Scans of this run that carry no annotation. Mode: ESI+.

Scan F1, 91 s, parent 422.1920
strong (>30%): 107.0492 108.0525
medium (5-30%): 109.0550

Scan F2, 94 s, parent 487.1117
strong (>30%): 107.0492 219.0180 237.0283 277.0230 295.0334 383.0656
medium (5-30%): 84.9598 98.9756 158.9965 170.9967 174.9915 178.9865 189.0071 193.0020 201.0067 239.0232 259.0110 441.1082

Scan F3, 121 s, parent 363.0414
strong (>30%): 353.0599 363.0451
medium (5-30%): 208.0388 226.0496 335.0481

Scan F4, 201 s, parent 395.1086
strong (>30%): 395.1072
medium (5-30%): 151.0393 314.1639 337.1052

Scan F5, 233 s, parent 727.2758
strong (>30%): 727.2711
medium (5-30%): 107.0493 147.0442 159.0420
weak (<5%): 106.1007 121.0284 137.0597 187.2255 215.7632 326.3305

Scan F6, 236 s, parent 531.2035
strong (>30%): 147.0442
medium (5-30%): 91.0544 119.0491 137.0597 213.0916 243.1017 367.1562
weak (<5%): 107.0493 212.0838 219.1014 349.1436

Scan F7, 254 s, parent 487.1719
strong (>30%): 147.0442
medium (5-30%): 119.0493 137.0599 263.1066 291.1018 323.1279
weak (<5%): 91.0543 231.0810

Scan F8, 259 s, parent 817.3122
strong (>30%): 137.0601 147.0443 175.0755
medium (5-30%): 107.0494 119.0496 121.0282 131.0488 145.0648 151.0385
weak (<5%): 131.0179 189.0909 199.0755 336.6682 338.3278

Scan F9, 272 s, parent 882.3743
strong (>30%): 137.0599 147.0442
medium (5-30%): 119.0492 131.0491 175.0757 189.0903 219.1021 263.1072 291.1024 307.0957 323.1279 341.1394 435.1787 577.2435
weak (<5%): 91.0545 151.0391 163.0754 187.0757

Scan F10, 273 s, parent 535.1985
strong (>30%): 137.0598 147.0439 177.0545 178.0625
medium (5-30%): 146.0362 149.0600 151.0397 163.0393 189.0549 281.0812 313.1099
weak (<5%): 107.0497 131.0495 175.0757 187.0735 197.9618 416.0145 430.9559

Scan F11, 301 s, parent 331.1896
strong (>30%): 205.0864 331.1887
medium (5-30%): 95.0858 109.1016 187.0755 191.0705 219.1021 267.1746 301.1809 313.1797
weak (<5%): 83.0855 163.0755 201.0910 239.1797 245.1181 271.2055 285.1835 295.1703

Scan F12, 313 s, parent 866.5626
strong (>30%): 778.5099 866.5596
medium (5-30%): 295.1875 418.2556 463.3029
weak (<5%): 87.0075 175.2283 506.3068 850.7975

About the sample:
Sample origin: Cucumis melo
Mass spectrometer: Q Exactive
Sample: material: root; treatment: Bacillus FZB42
Dataset: bacterized plants
Keywords: Bacterized plants
